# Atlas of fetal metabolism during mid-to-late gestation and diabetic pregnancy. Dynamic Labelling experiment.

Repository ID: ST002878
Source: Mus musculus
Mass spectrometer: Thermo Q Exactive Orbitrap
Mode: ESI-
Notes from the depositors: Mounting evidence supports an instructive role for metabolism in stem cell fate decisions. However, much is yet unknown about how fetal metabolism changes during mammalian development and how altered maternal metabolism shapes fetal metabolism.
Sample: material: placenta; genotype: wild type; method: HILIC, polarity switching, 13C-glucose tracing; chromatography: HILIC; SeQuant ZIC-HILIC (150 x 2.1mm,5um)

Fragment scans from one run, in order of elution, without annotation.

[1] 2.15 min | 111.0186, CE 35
#m/e	abundance
50.7542	23.1
54.4700	18.7
69.3278	21.8
83.0486	36.9
111.0184	100.0

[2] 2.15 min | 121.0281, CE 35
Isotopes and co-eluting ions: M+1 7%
#m/e	abundance
51.9665	1.6
79.9556	2.0
93.0332	8.7
121.0281	100.0

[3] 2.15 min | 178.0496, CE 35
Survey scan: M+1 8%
#m/e	abundance
69.9134	43.3
90.9225	47.4
98.9899	49.4
108.9330	100.0
148.9999	56.7

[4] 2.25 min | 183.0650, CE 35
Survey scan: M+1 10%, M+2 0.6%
#m/e	abundance
139.0750	100.0
183.0650	64.1

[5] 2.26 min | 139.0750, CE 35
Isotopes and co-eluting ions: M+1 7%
#m/e	abundance
79.9560	4.9
80.9638	1.0
96.9587	1.8
139.0750	100.0

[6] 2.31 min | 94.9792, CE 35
#m/e	abundance
76.9686	100.0
94.9792	89.9

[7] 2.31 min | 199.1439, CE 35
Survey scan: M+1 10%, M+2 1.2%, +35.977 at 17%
#m/e	abundance
128.9958	4.8
135.0435	3.8
181.1333	100.0

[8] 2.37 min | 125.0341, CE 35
#m/e	abundance
95.9074	12.6
96.9586	27.6
102.8599	14.0
112.0934	14.7
125.0342	100.0

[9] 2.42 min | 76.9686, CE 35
#m/e	abundance
59.9658	0.6
76.9686	100.0

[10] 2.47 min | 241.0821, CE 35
#m/e	abundance
81.9329	79.6
94.8964	74.8
178.0776	84.1
189.7896	81.9
197.1536	100.0

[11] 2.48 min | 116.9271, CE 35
#m/e	abundance
59.0124	5.8
60.9916	2.7
71.0487	6.0
73.0281	16.2
99.9244	25.1
116.9269	100.0

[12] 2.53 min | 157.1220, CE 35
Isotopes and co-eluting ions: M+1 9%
#m/e	abundance
70.9317	2.3
93.0834	2.5
113.0595	9.9
130.0399	2.6
134.9714	2.6
157.1221	100.0

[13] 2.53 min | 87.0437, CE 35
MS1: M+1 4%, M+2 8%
#m/e	abundance
55.8427	4.3
74.9569	3.8
87.0437	100.0

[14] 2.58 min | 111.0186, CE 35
#m/e	abundance
63.9358	18.0
83.0122	35.0
90.0362	20.3
111.0183	100.0

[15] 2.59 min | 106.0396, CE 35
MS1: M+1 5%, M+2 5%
#m/e	abundance
50.9141	2.1
64.0178	9.3
65.0130	13.5
65.0837	2.7
80.0667	2.4
106.0396	100.0

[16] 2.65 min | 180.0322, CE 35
#m/e	abundance
73.0786	31.7
74.9949	85.2
115.0019	100.0
137.0592	28.7

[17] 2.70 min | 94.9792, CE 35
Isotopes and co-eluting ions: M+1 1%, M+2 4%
#m/e	abundance
76.9686	100.0
94.9791	84.8

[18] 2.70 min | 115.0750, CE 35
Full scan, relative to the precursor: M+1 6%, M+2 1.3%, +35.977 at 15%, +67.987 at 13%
#m/e	abundance
56.0089	3.8
64.9256	3.6
71.0124	27.1
71.0487	20.6
115.0750	100.0

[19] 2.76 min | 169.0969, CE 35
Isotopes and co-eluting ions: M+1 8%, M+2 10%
#m/e	abundance
51.9066	1.9
71.0125	6.7
96.9587	2.9
125.0956	7.9
134.1481	2.4
169.0971	100.0

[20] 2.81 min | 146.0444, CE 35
#m/e	abundance
74.0231	38.3
92.0245	18.4
102.0545	84.7
146.0439	100.0

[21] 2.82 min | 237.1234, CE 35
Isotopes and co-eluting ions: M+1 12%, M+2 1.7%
#m/e	abundance
83.0490	1.6
193.1338	16.8
237.1237	100.0

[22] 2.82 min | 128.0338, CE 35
#m/e	abundance
64.8636	46.1
65.5737	47.2
68.1374	53.3
78.6281	49.9
92.1063	60.4
98.5266	59.4
128.0339	100.0

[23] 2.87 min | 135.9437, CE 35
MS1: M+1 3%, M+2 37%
#m/e	abundance
80.9638	9.8
92.0491	3.2
109.9406	100.0
135.9437	64.6

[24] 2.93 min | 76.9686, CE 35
#m/e	abundance
59.9658	0.7
76.9686	100.0

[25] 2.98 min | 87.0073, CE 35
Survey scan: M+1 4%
#m/e	abundance
60.7984	5.9
63.9805	6.1
65.1717	6.9
66.4873	6.1
78.8309	5.7
87.0074	100.0

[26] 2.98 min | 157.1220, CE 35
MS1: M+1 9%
#m/e	abundance
113.0591	10.5
113.0954	2.5
118.0022	1.9
157.1220	100.0

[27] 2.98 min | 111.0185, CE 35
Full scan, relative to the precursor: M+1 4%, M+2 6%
#m/e	abundance
83.0126	3.0
111.0185	100.0

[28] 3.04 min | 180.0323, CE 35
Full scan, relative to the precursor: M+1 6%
#m/e	abundance
53.0671	6.3
58.0261	6.3
72.9917	30.9
74.9950	14.1
103.9124	6.7
119.0492	51.8
135.0436	64.1
163.0388	100.0

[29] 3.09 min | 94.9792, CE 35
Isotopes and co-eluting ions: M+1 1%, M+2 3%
#m/e	abundance
76.9686	100.0
94.9792	84.3

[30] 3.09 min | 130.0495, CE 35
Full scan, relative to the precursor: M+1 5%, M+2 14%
#m/e	abundance
58.0285	9.7
88.0389	100.0
130.0496	10.8

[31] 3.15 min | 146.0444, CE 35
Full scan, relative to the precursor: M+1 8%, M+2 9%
#m/e	abundance
60.0652	70.1
61.7608	88.4
61.9871	91.7
75.6251	100.0
104.6209	85.5
139.7191	98.0

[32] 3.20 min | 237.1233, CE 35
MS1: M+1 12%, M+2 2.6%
#m/e	abundance
60.8953	2.0
83.0718	2.0
85.0190	1.8
107.0491	3.5
156.8047	2.1
166.0536	2.8
193.1337	16.3
213.2550	2.7
237.1238	100.0

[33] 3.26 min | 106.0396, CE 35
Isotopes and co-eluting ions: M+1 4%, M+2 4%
#m/e	abundance
53.9810	3.6
64.0178	7.2
65.0131	9.4
106.0396	100.0

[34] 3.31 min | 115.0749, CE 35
#m/e	abundance
59.0124	6.6
71.0124	24.8
71.0488	23.1
115.0750	100.0

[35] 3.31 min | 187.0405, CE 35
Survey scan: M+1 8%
#m/e	abundance
71.0124	2.6
115.0193	50.6
187.0405	100.0

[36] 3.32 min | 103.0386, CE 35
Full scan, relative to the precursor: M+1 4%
#m/e	abundance
59.0125	100.0
73.0281	52.2
103.0387	35.8

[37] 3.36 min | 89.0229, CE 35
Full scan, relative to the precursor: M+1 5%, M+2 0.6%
#m/e	abundance
71.0125	3.0
87.0072	1.9
89.0230	100.0

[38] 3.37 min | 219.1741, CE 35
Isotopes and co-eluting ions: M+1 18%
#m/e	abundance
79.9556	1.4
80.9638	1.1
99.9482	1.1
124.0150	1.4
139.0382	1.7
157.0758	6.5
194.1854	1.0
219.1744	100.0

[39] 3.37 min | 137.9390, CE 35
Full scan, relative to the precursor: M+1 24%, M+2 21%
#m/e	abundance
73.0280	100.0
78.9577	43.0
113.9333	98.1
119.9966	46.7

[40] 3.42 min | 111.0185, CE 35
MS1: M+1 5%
#m/e	abundance
67.0173	1.2
83.0125	0.7
87.0072	1.3
91.9744	0.7
95.0730	0.7
101.0555	0.8
111.0186	100.0
